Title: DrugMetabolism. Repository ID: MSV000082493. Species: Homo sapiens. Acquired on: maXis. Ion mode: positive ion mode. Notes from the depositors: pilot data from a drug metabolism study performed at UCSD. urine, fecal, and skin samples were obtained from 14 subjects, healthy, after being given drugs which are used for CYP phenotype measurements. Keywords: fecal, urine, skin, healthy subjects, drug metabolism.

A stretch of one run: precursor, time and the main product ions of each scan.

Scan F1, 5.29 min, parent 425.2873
#M/Z	Relative
170.993	0.05
173.131	0.04
179.145	0.06
217.197	0.04
247.170	0.04
247.207	0.06
274.251	0.07
283.122	0.08
301.141	0.05
315.157	0.03
323.993	0.06
344.803	0.04
359.777	0.05
364.324	0.07
377.340	0.06
378.187	0.06
378.344	0.05
379.357	0.04
386.309	0.05
387.317	0.05
405.330	0.08
409.277	0.06
423.226	0.06
423.293	0.09
425.290	1.00

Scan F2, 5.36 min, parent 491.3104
#M/Z	Relative
85.010	0.11
135.080	0.12
149.131	0.11
161.134	0.11
185.096	0.11
189.139	0.10
194.195	0.11
212.077	0.11
215.139	0.16
223.146	0.12
223.169	0.13
227.141	0.11
231.216	0.14
267.131	0.12
267.209	0.11
268.140	0.21
275.268	0.10
300.135	0.19
301.220	0.13
311.235	0.11
319.263	0.17
362.165	0.12
365.271	0.11
375.179	0.10
381.352	0.14
391.352	0.16
439.357	0.11
440.346	0.11
451.266	0.14
457.370	0.19
463.302	0.11
473.362	0.17
475.382	0.39
488.336	0.12
489.358	1.00
491.311	0.33

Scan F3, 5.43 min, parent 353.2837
#M/Z	Relative
99.064	0.40
101.037	0.20
111.116	0.18
129.069	0.17
131.090	0.15
153.881	0.10
160.989	0.20
173.011	0.13
193.203	0.14
195.066	0.21
201.167	0.17
203.016	0.17
213.034	0.10
217.167	0.14
219.183	0.17
230.136	0.20
238.909	0.16
263.128	0.19
301.282	0.19
308.899	0.14
313.181	0.21
313.295	0.58
314.295	0.12
319.298	0.33
331.175	0.12
331.304	1.00
333.169	0.15
349.182	0.13
349.314	0.19
349.791	0.10
351.222	0.26

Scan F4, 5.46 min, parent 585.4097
#M/Z	Relative
105.967	0.03
126.115	0.04
140.072	0.06
157.827	0.03
211.065	0.03
211.843	0.03
218.792	0.04
243.224	0.05
255.129	0.03
272.145	0.03
281.257	0.03
299.138	0.07
300.141	0.03
305.248	0.03
327.229	0.13
328.229	0.03
335.157	0.03
361.233	1.00
362.234	0.22
363.069	0.03
369.236	0.03
379.251	0.03
381.217	0.03
390.179	0.03
474.176	0.05
505.285	0.04
531.182	0.03
556.177	0.03
565.396	0.06
569.538	0.04
570.521	0.04
571.467	0.03
582.531	0.03
583.256	0.07
583.397	0.13
585.410	0.99

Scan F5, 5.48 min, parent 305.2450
#M/Z	Relative
162.135	0.10
164.899	0.11
193.012	0.13
202.076	0.10
208.913	0.10
219.019	0.07
282.887	0.10
287.056	0.14
305.249	1.00

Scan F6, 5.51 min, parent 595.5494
#M/Z	Relative
96.088	0.04
109.097	0.04
111.115	0.04
151.146	0.04
203.126	0.04
237.192	0.06
245.226	0.04
279.228	0.10
280.240	0.08
305.268	0.05
306.246	0.04
312.312	0.04
359.256	0.05
391.199	0.11
428.322	0.04
475.384	0.04
551.319	0.06
557.451	0.06
558.480	0.05
559.472	0.07
560.337	0.04
561.345	0.05
561.483	0.04
563.373	0.06
575.470	0.14
577.474	0.09
577.542	0.12
578.551	0.09
580.544	0.04
592.458	0.04
593.274	0.08
593.334	0.05
593.362	0.05
593.402	0.09
593.460	0.11
595.549	1.00

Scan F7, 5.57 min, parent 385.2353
#M/Z	Relative
113.114	0.05
121.030	0.07
135.080	0.05
141.002	0.08
149.120	0.05
215.086	0.06
222.943	0.07
248.982	0.11
319.782	0.06
322.330	0.07
327.225	0.08
338.351	0.23
339.343	0.10
365.279	0.05
366.334	0.05
367.335	0.06
368.309	0.08
368.874	0.06
370.777	0.08
383.316	0.08
385.235	1.00

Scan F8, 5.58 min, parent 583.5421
#M/Z	Relative
119.085	0.20
165.159	0.23
169.098	0.17
180.115	0.18
256.127	0.17
263.059	0.17
285.144	0.27
292.267	0.17
297.128	0.16
299.137	1.00
300.137	0.15
305.165	0.17
305.266	0.22
341.143	0.24
344.223	0.21
361.233	0.83
381.295	0.17
386.255	0.17
391.331	0.25
401.336	0.17
414.965	0.15
434.178	0.16
464.397	0.19
504.278	0.17
505.356	0.27
526.155	0.17
530.231	0.22
532.308	0.17
545.373	0.16
547.319	0.23
559.035	0.18
579.164	0.22
580.278	0.22
580.373	0.23
581.348	0.31
583.546	0.72

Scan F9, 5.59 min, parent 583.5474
#M/Z	Relative
145.967	0.13
161.132	0.13
170.985	0.14
181.087	0.15
190.901	0.13
206.101	0.11
223.025	0.16
237.107	0.12
239.013	0.18
277.212	0.14
281.304	0.14
285.148	0.13
299.140	1.00
315.205	0.14
326.232	0.13
335.162	0.13
337.030	0.14
361.233	0.34
362.229	0.12
435.327	0.13
451.177	0.14
478.973	0.18
496.223	0.16
498.281	0.14
499.283	0.13
516.430	0.14
518.327	0.15
544.350	0.12
545.358	0.24
563.367	0.13
564.242	0.13
566.514	0.22
580.383	0.23
581.249	0.12
581.386	0.18
583.556	0.68

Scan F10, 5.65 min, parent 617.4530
#M/Z	Relative
222.046	0.06
226.977	0.06
230.923	0.06
247.931	0.16
248.000	0.06
248.922	0.08
249.899	0.06
263.234	0.05
269.931	0.06
285.111	0.05
289.944	0.08
299.258	0.10
301.149	0.06
331.954	0.09
332.930	0.09
335.215	0.15
336.944	0.06
337.238	0.10
338.239	0.17
339.248	0.08
351.964	0.08
364.188	0.10
413.238	0.06
476.006	0.10
477.988	0.16
479.220	0.06
537.202	0.06
540.006	0.11
558.016	0.15
561.353	0.07
567.398	0.06
568.447	0.06
577.357	0.07
579.331	0.06
614.450	0.12
615.462	1.00

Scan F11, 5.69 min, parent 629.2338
#M/Z	Relative
121.109	0.10
155.063	0.12
156.954	0.13
163.116	0.07
192.993	0.09
220.122	0.11
263.229	0.08
267.222	0.08
279.234	0.07
331.102	1.00
332.104	0.45
335.158	0.12
343.106	0.55
344.100	0.18
352.152	0.13
355.115	0.12
371.093	0.07
377.182	0.08
390.182	0.10
391.178	0.10
394.197	0.08
405.297	0.08
417.305	0.10
451.818	0.09
467.271	0.08
489.325	0.12
499.259	0.09
517.335	0.12
567.409	0.09
587.339	0.11
591.406	0.10
593.393	0.08
604.303	0.10
626.304	0.08
627.462	0.21
629.230	0.61

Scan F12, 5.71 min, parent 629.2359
#M/Z	Relative
111.116	0.11
150.131	0.14
168.053	0.12
223.056	0.16
224.064	0.12
268.998	0.14
281.054	0.27
285.011	0.24
285.130	0.14
293.239	0.15
297.080	0.23
299.066	0.39
309.197	0.12
317.269	0.13
322.240	0.11
325.956	0.16
331.103	1.00
332.108	0.51
333.049	0.15
343.098	0.38
344.100	0.28
355.068	0.57
356.075	0.15
356.781	0.14
371.100	0.55
372.106	0.34
373.109	0.18
374.094	0.15
393.193	0.13
487.309	0.11
487.386	0.13
583.468	0.14
589.389	0.13
612.433	0.14
627.441	0.15
629.242	0.12

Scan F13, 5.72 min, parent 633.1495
#M/Z	Relative
220.087	0.03
225.035	0.03
225.060	0.03
254.831	0.03
267.003	0.04
275.097	0.03
277.217	0.05
281.048	0.04
281.260	0.04
285.078	0.03
298.020	0.03
299.060	0.07
302.800	0.03
331.100	0.08
332.109	0.14
344.126	0.03
355.066	0.06
356.069	0.10
371.106	0.03
372.102	0.08
373.095	0.08
374.104	0.03
377.170	0.04
405.481	0.03
464.270	0.04
491.344	0.04
539.254	0.03
552.324	0.03
582.365	0.03
608.368	0.04
630.234	0.03
630.393	0.03
631.209	0.03
631.411	0.04
631.458	0.04
633.152	1.00

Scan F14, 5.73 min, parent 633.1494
#M/Z	Relative
140.065	0.05
154.120	0.04
224.066	0.03
227.040	0.04
255.082	0.03
269.739	0.04
281.052	0.03
300.058	0.03
308.000	0.06
324.117	0.04
331.102	0.19
332.108	0.08
344.107	0.05
353.229	0.08
355.064	0.05
355.401	0.05
356.067	0.04
357.073	0.08
358.058	0.03
371.101	0.06
373.094	0.07
373.118	0.10
374.209	0.03
379.215	0.04
432.086	0.03
472.343	0.04
539.373	0.04
563.335	0.03
619.156	0.03
630.250	0.11
630.376	0.04
630.460	0.03
631.414	0.07
631.453	0.11
631.551	0.03
633.148	1.00

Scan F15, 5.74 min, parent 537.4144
#M/Z	Relative
123.033	0.02
138.051	0.02
166.091	0.02
184.825	0.02
224.175	0.02
239.177	0.02
256.269	0.02
259.129	0.02
261.144	0.02
272.169	0.02
274.065	0.02
277.212	0.02
287.170	0.02
299.196	0.02
321.240	0.04
339.251	0.22
355.195	0.02
357.081	0.02
419.234	0.02
466.410	0.02
475.229	0.02
481.442	0.02
497.278	0.02
498.693	0.02
499.411	0.03
501.415	0.02
519.048	0.02
519.448	0.02
521.417	0.02
534.418	0.02
534.459	0.02
535.219	0.02
535.262	0.04
535.377	0.02
535.413	0.03
537.413	1.00

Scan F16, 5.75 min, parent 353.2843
#M/Z	Relative
75.024	0.13
100.120	0.17
113.077	0.09
131.084	0.18
160.122	0.10
165.116	0.11
166.053	0.16
251.263	0.19
257.158	0.19
292.168	0.19
307.268	0.18
311.095	0.13
313.285	0.38
331.305	1.00
333.128	0.15

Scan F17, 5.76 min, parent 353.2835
#M/Z	Relative
95.016	0.12
147.072	0.11
166.092	0.08
179.103	0.10
225.204	0.13
230.136	0.05
240.221	0.11
305.249	0.08
308.898	0.14
331.316	0.18
350.334	0.06
351.208	0.09
351.254	0.09
353.281	1.00

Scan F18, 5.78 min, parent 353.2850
#M/Z	Relative
75.024	0.12
95.015	0.06
131.089	0.06
147.077	0.06
163.107	0.09
179.103	0.07
199.201	0.08
213.899	0.10
247.131	0.07
251.274	0.09
253.778	0.09
255.154	0.06
261.209	0.07
295.277	0.06
305.136	0.13
305.170	0.08
305.190	0.08
313.298	0.07
331.301	0.16
332.302	0.06
333.162	0.07
351.147	0.07
351.232	0.09
351.285	0.06
353.284	1.00

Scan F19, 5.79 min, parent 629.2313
#M/Z	Relative
114.071	0.05
129.067	0.03
179.084	0.04
185.011	0.03
191.097	0.03
206.104	0.04
240.087	0.03
254.140	0.04
273.115	0.03
277.129	0.03
295.197	0.03
300.134	0.03
313.097	0.03
321.203	0.03
331.101	1.00
331.271	0.03
332.104	0.26
333.207	0.03
334.203	0.04
336.225	0.04
337.200	0.03
343.032	0.04
343.102	0.30
344.110	0.09
357.162	0.05
371.103	0.05
372.094	0.06
391.193	0.03
401.344	0.03
481.263	0.03
543.149	0.03
543.287	0.03
575.487	0.03
626.438	0.03
627.457	0.10
629.237	0.43

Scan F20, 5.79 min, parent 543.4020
#M/Z	Relative
143.069	0.03
206.111	0.03
223.168	0.03
229.087	0.03
245.150	0.07
247.158	0.04
251.121	0.03
256.258	0.06
261.086	0.04
261.141	0.25
262.147	0.09
263.157	0.04
263.235	0.03
268.204	0.03
271.164	0.03
287.171	0.03
289.171	0.06
307.147	0.03
311.285	0.04
319.221	0.06
321.239	0.06
322.246	0.06
326.223	0.05
348.267	0.03
349.253	0.03
381.337	0.03
389.337	0.03
397.303	0.03
399.357	0.03
465.258	0.04
498.356	0.04
524.410	0.03
540.478	0.03
540.561	0.04
541.386	0.07
543.397	1.00

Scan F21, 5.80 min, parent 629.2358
#M/Z	Relative
95.088	0.03
134.072	0.04
217.156	0.03
220.858	0.03
299.112	0.08
299.147	0.04
308.227	0.04
309.116	0.03
309.240	0.03
329.832	0.04
331.103	1.00
332.107	0.14
332.266	0.03
335.151	0.03
341.204	0.04
343.061	0.09
343.103	0.42
344.103	0.06
352.734	0.03
355.070	0.04
369.164	0.04
371.111	0.03
373.220	0.04
389.200	0.04
430.101	0.03
481.253	0.03
509.310	0.03
509.358	0.03
565.390	0.03
585.295	0.03
595.335	0.03
609.459	0.03
626.418	0.03
627.441	0.04
627.502	0.04
629.236	0.49

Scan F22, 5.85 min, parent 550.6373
#M/Z	Relative
121.104	0.37
129.054	0.40
137.129	0.35
139.110	0.43
165.114	0.40
175.148	0.41
187.146	0.33
243.849	0.33
249.183	0.41
251.196	0.31
264.269	0.42
268.083	0.44
269.820	0.30
282.273	0.42
319.225	0.36
320.164	0.41
324.738	0.31
332.020	0.34
374.255	0.55
391.323	0.51
392.949	0.33
420.401	0.58
421.145	0.29
435.033	0.40
449.229	0.40
477.406	0.38
479.141	0.41
483.213	0.41
501.418	0.33
511.414	0.33
515.442	0.55
526.851	0.48
531.451	0.35
547.397	1.00
547.469	0.51
548.434	0.99

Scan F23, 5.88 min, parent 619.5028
#M/Z	Relative
80.946	0.03
167.935	0.03
183.021	0.05
191.962	0.07
206.968	0.03
227.929	0.07
240.157	0.04
246.926	0.05
248.965	0.03
254.927	0.04
281.248	0.03
287.946	0.04
289.939	0.09
291.934	0.03
311.944	0.05
329.974	0.04
332.935	0.03
337.235	0.18
338.243	0.05
339.245	0.21
340.255	0.11
374.963	0.03
379.982	0.04
393.968	0.05
415.976	0.04
453.181	0.04
457.992	0.04
475.997	0.12
477.992	0.16
479.177	0.03
540.004	0.37
541.007	0.05
543.512	0.04
558.021	0.11
616.461	0.14
617.477	1.00

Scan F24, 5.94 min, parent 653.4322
#M/Z	Relative
150.025	0.14
170.992	0.13
203.038	0.09
207.102	0.09
215.035	0.13
245.210	0.11
263.235	0.23
268.911	0.09
284.138	0.14
300.118	0.08
304.171	0.08
312.326	0.09
335.147	0.16
337.163	0.09
339.185	0.08
369.792	0.08
372.172	0.13
373.187	0.24
375.165	0.15
389.189	0.21
391.200	1.00
392.205	0.34
393.188	0.36
394.199	0.12
400.741	0.09
406.375	0.08
441.077	0.09
496.854	0.09
523.443	0.09
557.461	0.08
577.468	0.09
617.414	0.16
619.435	0.14
650.384	0.14
651.414	0.27
653.431	0.49

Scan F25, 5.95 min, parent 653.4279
#M/Z	Relative
107.965	0.10
154.962	0.11
175.151	0.11
188.991	0.09
191.804	0.13
197.061	0.09
203.180	0.09
213.037	0.10
256.053	0.09
266.179	0.14
270.236	0.10
295.144	0.20
299.256	0.19
314.286	0.12
337.169	0.11
366.886	0.09
367.219	0.09
373.182	0.87
375.186	0.10
377.191	0.15
390.180	0.11
391.195	1.00
392.103	0.09
392.196	0.41
393.193	0.51
395.200	0.10
467.354	0.14
523.449	0.10
593.350	0.10
605.889	0.10
614.502	0.11
619.356	0.09
619.412	0.11
621.436	0.17
651.420	0.15
653.433	0.45

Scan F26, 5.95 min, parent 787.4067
#M/Z	Relative
184.081	0.11
213.145	0.07
284.812	0.12
291.831	0.05
295.797	0.04
335.226	0.05
337.234	0.05
339.249	0.11
340.252	0.06
390.987	0.06
400.828	0.04
402.729	0.07
408.325	0.05
437.196	0.06
467.263	0.08
469.328	0.05
483.385	0.06
487.293	0.05
547.449	0.07
587.560	0.05
615.459	0.05
617.432	0.05
617.476	0.14
617.825	0.05
618.193	0.06
619.492	1.00
620.498	0.34
621.480	0.08
621.537	0.15
622.944	0.06
642.485	0.10
661.441	0.05
711.369	0.05
721.414	0.06
729.348	0.05
784.174	0.05

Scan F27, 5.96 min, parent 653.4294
#M/Z	Relative
101.132	0.07
157.117	0.07
183.044	0.07
187.020	0.08
189.000	0.08
216.926	0.08
242.036	0.07
261.072	0.07
263.234	0.08
267.087	0.12
299.260	0.18
309.075	0.07
314.169	0.09
327.334	0.08
338.359	0.10
342.776	0.09
351.324	0.10
352.811	0.08
371.167	0.08
373.127	0.08
373.192	0.19
373.256	0.09
389.177	0.09
390.196	0.16
391.199	1.00
392.194	0.26
393.202	0.15
432.232	0.07
481.784	0.08
488.347	0.10
531.212	0.07
601.177	0.07
619.454	0.16
650.550	0.07
651.418	0.18
653.431	0.31

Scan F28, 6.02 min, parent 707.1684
#M/Z	Relative
138.907	0.04
196.029	0.02
207.037	0.02
223.066	0.02
224.061	0.02
282.048	0.02
298.082	0.03
299.068	0.03
301.077	0.02
339.833	0.03
341.013	0.02
355.071	0.06
356.070	0.06
357.072	0.07
358.075	0.04
372.105	0.04
374.097	0.06
381.193	0.03
429.092	0.02
431.095	0.05
432.078	0.03
440.162	0.03
445.178	0.02
447.120	0.07
466.127	0.03
473.304	0.03
495.296	0.03
506.764	0.02
644.406	0.02
647.156	0.02
647.450	0.02
662.837	0.02
670.359	0.03
703.741	0.02
704.491	0.02
707.168	1.00

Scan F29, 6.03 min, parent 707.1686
#M/Z	Relative
169.086	0.01
204.908	0.02
206.923	0.01
225.054	0.02
227.038	0.01
268.999	0.03
280.950	0.02
285.006	0.02
287.007	0.02
298.089	0.01
299.059	0.02
307.259	0.02
317.897	0.02
334.844	0.01
341.035	0.02
342.025	0.02
355.066	0.02
356.063	0.03
357.065	0.05
359.031	0.02
371.106	0.05
372.095	0.04
373.100	0.03
427.390	0.02
429.089	0.02
430.099	0.03
438.004	0.01
446.133	0.03
447.126	0.02
447.290	0.01
541.448	0.02
553.821	0.02
609.395	0.02
643.415	0.02
657.973	0.02
707.168	1.00

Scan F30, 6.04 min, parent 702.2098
#M/Z	Relative
149.040	0.09
198.025	0.08
207.028	0.19
209.011	0.09
223.062	0.10
225.044	0.07
268.010	0.12
281.053	0.16
283.027	0.08
285.005	0.14
297.066	0.17
297.088	0.26
298.047	0.08
298.083	0.11
299.060	0.10
300.095	0.10
302.824	0.07
327.963	0.07
341.020	0.21
342.019	0.10
355.069	1.00
355.983	0.07
356.071	0.46
359.028	0.19
371.102	0.65
372.095	0.21
373.101	0.14
429.091	0.25
430.083	0.16
431.075	0.10
445.120	0.38
446.121	0.20
447.139	0.14
513.034	0.09
534.919	0.07
644.429	0.08

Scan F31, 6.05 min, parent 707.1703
#M/Z	Relative
82.947	0.02
101.061	0.02
156.034	0.02
204.066	0.03
226.044	0.02
250.169	0.02
285.010	0.02
293.183	0.02
297.086	0.03
299.068	0.02
301.061	0.02
327.213	0.02
352.802	0.02
371.111	0.02
372.109	0.02
373.096	0.05
382.773	0.02
429.075	0.02
432.088	0.02
433.072	0.02
447.119	0.03
450.936	0.03
501.382	0.02
536.799	0.02
556.702	0.02
580.427	0.02
619.496	0.02
644.001	0.03
653.345	0.02
659.067	0.02
673.257	0.02
675.415	0.02
704.577	0.02
705.272	0.02
705.548	0.03
707.170	1.00

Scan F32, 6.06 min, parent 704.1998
#M/Z	Relative
135.002	0.35
140.899	0.30
223.067	0.43
224.056	0.24
225.060	0.26
266.132	0.27
269.233	0.26
281.047	0.42
300.067	0.32
317.083	0.31
328.917	0.29
355.059	1.00
356.074	0.58
358.077	0.27
359.214	0.30
371.106	0.74
373.092	0.38
375.079	0.35
381.152	0.27
381.254	0.40
387.183	0.27
429.100	0.33
429.295	0.26
430.048	0.25
430.097	0.75
431.087	0.27
445.131	0.49
446.133	0.39
448.130	0.29
497.959	0.31
500.983	0.28
519.122	0.29
580.437	0.34
643.422	0.40
646.345	0.25
700.407	0.26

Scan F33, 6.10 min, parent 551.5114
#M/Z	Relative
80.942	0.58
97.098	0.42
139.112	0.45
193.162	0.38
215.183	0.65
221.041	0.43
228.145	0.42
242.842	0.40
278.811	0.53
281.289	0.43
282.283	1.00
283.282	0.88
312.159	0.52
324.000	0.62
335.285	0.48
384.733	0.42
392.348	0.48
404.991	0.38
406.138	0.43
419.198	0.38
433.338	0.45
437.271	0.50
449.328	0.47
465.291	0.57
482.024	0.43
501.465	0.47
506.185	0.42
507.186	0.52
512.196	0.48
517.458	0.88
525.685	0.53
531.445	0.43
533.443	0.47
548.046	0.55
548.445	0.58
549.938	0.60

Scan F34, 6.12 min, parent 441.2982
#M/Z	Relative
80.946	0.09
81.065	0.14
82.941	0.06
107.970	0.11
133.981	0.16
153.020	0.07
212.096	0.09
223.887	0.09
272.094	0.13
294.148	0.11
311.147	0.26
315.157	0.13
316.390	0.11
323.083	0.09
351.168	0.06
398.818	0.11
406.245	0.07
408.100	0.09
439.302	0.07
439.338	0.10
441.304	1.00

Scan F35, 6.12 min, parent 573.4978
#M/Z	Relative
82.945	0.14
123.086	0.12
137.128	0.15
138.088	0.17
144.076	0.11
147.118	0.09
151.114	0.11
162.017	0.09
190.906	0.11
191.043	0.17
225.880	0.10
245.228	0.09
249.191	0.08
253.196	0.12
276.188	0.10
287.238	0.11
289.252	0.09
292.189	0.10
296.864	0.08
343.148	0.14
344.764	0.08
382.308	0.09
392.723	0.08
419.396	0.19
433.322	0.13
495.289	0.09
515.471	0.10
525.974	0.10
536.205	0.10
545.112	0.16
559.401	0.11
559.494	0.11
570.321	0.09
571.241	0.11
571.460	0.10
573.493	1.00

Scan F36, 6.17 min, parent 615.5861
#M/Z	Relative
107.964	0.14
136.954	0.12
189.037	0.08
228.908	0.09
242.842	0.09
279.200	0.07
284.813	0.08
285.001	0.08
289.100	0.08
318.209	0.15
331.947	0.08
335.153	0.07
337.165	0.09
338.241	0.07
338.770	0.10
339.252	0.10
368.934	0.08
372.800	0.13
379.329	0.08
403.953	0.07
425.183	0.07
448.187	0.07
485.113	0.10
489.914	0.08
540.008	0.07
553.118	0.09
559.509	0.27
560.501	0.10
560.545	0.10
569.305	0.09
575.114	0.07
577.431	0.16
597.433	0.07
613.464	0.08
613.505	0.07
615.584	1.00

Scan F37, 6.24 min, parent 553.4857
#M/Z	Relative
85.102	0.10
117.959	0.09
138.905	0.08
163.150	0.13
184.889	0.08
199.058	0.15
220.007	0.14
223.180	0.09
236.053	0.12
260.810	0.10
271.134	0.10
281.277	0.10
281.712	0.09
286.078	0.08
295.250	0.06
296.332	0.10
297.290	0.10
304.987	0.06
324.883	0.10
347.369	0.08
352.818	0.14
398.707	0.06
414.098	0.09
461.460	0.13
489.454	0.05
490.466	0.28
496.985	0.10
510.309	0.06
515.324	0.06
525.120	0.07
550.629	1.00
551.636	0.43

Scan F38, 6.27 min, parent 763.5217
#M/Z	Relative
85.059	0.07
101.070	1.00
158.957	0.11
198.860	0.08
206.890	0.09
238.853	0.08
260.056	0.12
263.012	0.08
283.844	0.09
287.925	0.08
315.200	0.13
319.996	0.08
329.239	0.11
346.802	0.13
426.745	0.10
431.244	0.09
448.746	0.12
453.847	0.09
496.738	0.08
496.873	0.11
541.416	0.15
561.938	0.09
562.032	0.09
591.440	0.10
595.439	0.11
602.102	0.08
607.396	0.09
646.440	0.09
653.228	0.09
664.476	0.11
714.398	0.12
716.026	0.12
719.965	0.09
723.000	0.09
759.967	0.09
761.868	0.10

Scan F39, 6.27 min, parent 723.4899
#M/Z	Relative
80.946	0.02
85.101	0.02
216.104	0.01
222.879	0.01
289.111	0.01
323.221	0.01
341.772	0.01
343.226	0.01
344.142	0.01
359.817	0.01
363.941	0.02
381.292	0.02
386.768	0.01
413.092	0.01
423.341	0.02
439.199	0.02
453.041	0.01
458.799	0.01
472.906	0.02
495.297	0.02
496.278	0.02
540.842	0.01
551.324	0.04
552.329	0.06
607.398	0.06
610.402	0.02
636.919	0.01
644.990	0.01
663.453	0.13
664.461	0.03
668.406	0.01
679.101	0.01
685.436	1.00
686.439	0.24
687.443	0.04
703.440	0.03

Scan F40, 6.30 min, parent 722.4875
#M/Z	Relative
158.985	0.02
284.817	0.02
285.822	0.02
308.156	0.02
308.206	0.02
340.896	0.02
348.862	0.03
400.749	0.05
439.207	0.04
440.210	0.03
441.444	0.02
453.130	0.03
460.686	0.02
462.735	0.02
475.815	0.02
495.262	0.06
512.826	0.02
536.792	0.02
551.328	0.12
551.882	0.02
607.096	0.02
607.416	0.04
608.392	0.04
626.419	0.02
635.451	0.02
655.878	0.03
663.454	0.20
664.452	0.06
685.298	0.03
685.438	1.00
686.440	0.28
687.436	0.02
703.453	0.04
719.387	0.02
719.526	0.03
720.503	0.02
